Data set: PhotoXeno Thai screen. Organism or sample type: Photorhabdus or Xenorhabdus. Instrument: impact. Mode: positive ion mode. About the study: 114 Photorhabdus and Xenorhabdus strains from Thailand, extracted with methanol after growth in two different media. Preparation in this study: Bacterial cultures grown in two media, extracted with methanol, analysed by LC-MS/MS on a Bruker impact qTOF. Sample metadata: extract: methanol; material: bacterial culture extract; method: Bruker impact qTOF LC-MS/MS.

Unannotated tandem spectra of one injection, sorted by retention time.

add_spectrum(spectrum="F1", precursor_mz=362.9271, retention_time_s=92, peaks=[(136.060, 1), (156.003, 3), (158.964, 100), (159.968, 3), (160.967, 1), (163.034, 14), (164.039, 1), (177.985, 2), (220.110, 1), (226.952, 29), (227.956, 1)])

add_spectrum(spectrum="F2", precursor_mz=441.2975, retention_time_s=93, peaks=[(158.963, 17), (163.036, 7), (164.040, 3), (175.035, 60), (176.039, 5), (190.023, 4), (200.952, 3), (211.095, 3), (226.952, 5), (230.078, 19), (231.082, 6), (234.014, 7), (234.069, 4), (236.034, 7), (237.014, 4), (256.000, 3), (263.040, 5), (267.912, 3), (282.937, 3), (284.104, 5), (294.937, 3), (309.086, 16), (315.154, 14), (373.111, 4), (424.164, 5), (425.144, 3), (439.408, 4), (441.296, 100)])

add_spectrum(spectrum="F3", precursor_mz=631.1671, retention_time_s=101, peaks=[(175.034, 100), (176.038, 7), (193.045, 1), (309.083, 1), (327.078, 10), (328.085, 1), (479.123, 15), (480.130, 3), (481.132, 1)])

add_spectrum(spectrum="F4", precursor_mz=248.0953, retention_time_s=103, peaks=[(96.043, 10), (98.058, 21), (103.054, 11), (105.068, 100), (106.070, 5), (112.021, 8), (112.094, 5), (113.067, 6), (114.055, 7), (115.054, 10), (116.069, 10), (117.071, 6), (118.068, 5), (120.079, 10), (120.097, 5), (129.070, 7), (130.065, 10), (132.046, 5), (132.079, 6), (146.059, 5), (154.074, 8), (158.026, 8), (158.060, 7), (159.088, 5), (190.995, 7), (201.103, 6), (206.031, 8), (217.131, 8)])

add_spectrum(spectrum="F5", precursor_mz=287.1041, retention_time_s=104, peaks=[(103.052, 27), (105.032, 45), (105.071, 48), (107.046, 21), (109.074, 21), (111.076, 24), (114.983, 38), (116.035, 24), (121.026, 27), (122.056, 27), (124.040, 22), (129.099, 30), (132.063, 31), (144.077, 40), (153.050, 26), (155.092, 23), (158.977, 36), (164.999, 48), (168.080, 21), (175.034, 28), (175.965, 24), (188.036, 100), (195.951, 23), (219.978, 26), (223.106, 21), (243.076, 24), (270.052, 29), (287.104, 42)])

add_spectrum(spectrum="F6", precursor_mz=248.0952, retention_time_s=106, peaks=[(98.059, 17), (103.052, 9), (105.042, 7), (105.069, 100), (106.072, 10), (108.043, 4), (112.020, 8), (112.076, 6), (115.055, 7), (116.070, 6), (120.081, 10), (121.087, 4), (122.097, 4), (123.089, 5), (126.078, 5), (129.067, 6), (130.065, 7), (130.085, 4), (133.032, 4), (133.064, 5), (139.099, 8), (144.107, 5), (149.086, 4), (154.072, 11), (156.102, 5), (169.073, 5), (176.165, 4), (206.127, 6)])

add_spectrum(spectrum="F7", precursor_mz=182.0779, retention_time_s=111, peaks=[(95.973, 16), (97.967, 100), (100.930, 24), (103.055, 22), (106.065, 25), (107.994, 17), (108.068, 27), (109.994, 16), (113.016, 15), (113.962, 23), (115.016, 15), (115.054, 63), (116.925, 14), (118.945, 19), (121.032, 19), (121.065, 16), (121.079, 25), (127.098, 16), (131.993, 14), (133.077, 17), (136.035, 17), (137.071, 28), (141.058, 14), (148.112, 34), (152.101, 24), (162.996, 25), (165.104, 21), (172.087, 16)])

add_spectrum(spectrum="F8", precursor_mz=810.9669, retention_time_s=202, peaks=[(96.043, 2), (110.059, 5), (111.043, 4), (126.054, 23), (128.070, 26), (129.072, 3), (138.054, 47), (139.057, 5), (146.080, 9), (168.066, 18), (170.081, 76), (171.085, 6), (172.086, 2), (186.076, 8), (188.092, 100), (189.095, 10), (200.055, 7), (204.087, 10), (206.103, 2), (218.066, 21), (219.069, 2), (236.077, 4), (405.149, 8), (421.145, 18), (422.147, 3), (423.162, 4), (608.228, 15), (609.235, 4)])

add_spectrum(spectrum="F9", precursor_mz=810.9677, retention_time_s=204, peaks=[(126.054, 6), (128.070, 9), (138.054, 25), (139.057, 2), (146.081, 3), (168.066, 16), (169.068, 2), (170.081, 42), (171.085, 4), (186.076, 4), (188.092, 100), (189.095, 10), (204.087, 12), (206.101, 2), (218.066, 14), (236.077, 4), (387.140, 3), (391.171, 2), (405.151, 10), (406.154, 2), (421.146, 22), (422.147, 3), (423.160, 8), (608.230, 39), (608.732, 3), (609.234, 11), (610.236, 2), (810.971, 5)])

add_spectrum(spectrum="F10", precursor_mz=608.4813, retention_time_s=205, peaks=[(98.058, 3), (126.054, 13), (128.070, 18), (138.054, 57), (139.056, 5), (144.063, 2), (146.080, 7), (168.066, 32), (169.068, 3), (170.081, 55), (171.085, 5), (186.076, 5), (188.092, 100), (189.095, 10), (200.055, 3), (204.086, 15), (206.102, 4), (218.066, 21), (236.077, 6), (305.121, 3), (387.141, 5), (405.150, 13), (406.155, 4), (421.147, 19), (422.150, 5), (423.161, 9), (540.876, 2), (608.483, 15)])

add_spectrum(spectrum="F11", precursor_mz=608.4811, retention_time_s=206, peaks=[(96.043, 2), (110.059, 3), (126.054, 14), (128.069, 17), (138.054, 55), (139.058, 6), (144.065, 2), (146.081, 5), (168.066, 23), (169.069, 2), (170.081, 55), (171.085, 4), (186.076, 6), (188.092, 100), (189.096, 8), (200.055, 3), (204.087, 10), (218.066, 21), (219.070, 2), (236.077, 5), (391.169, 2), (398.161, 3), (405.151, 9), (406.154, 3), (421.145, 15), (422.150, 4), (423.161, 10), (608.483, 16)])

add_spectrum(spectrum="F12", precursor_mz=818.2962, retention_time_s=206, peaks=[(126.053, 5), (128.070, 10), (138.054, 53), (139.056, 5), (146.079, 6), (168.065, 31), (170.081, 44), (171.084, 6), (186.075, 3), (188.092, 100), (189.094, 10), (204.087, 15), (206.101, 4), (218.066, 13), (236.077, 5), (391.169, 4), (405.150, 9), (421.144, 17), (422.151, 4), (423.161, 6), (443.128, 5), (608.229, 32), (609.232, 9), (619.226, 9), (619.724, 5), (630.212, 6), (648.218, 5), (818.301, 6)])
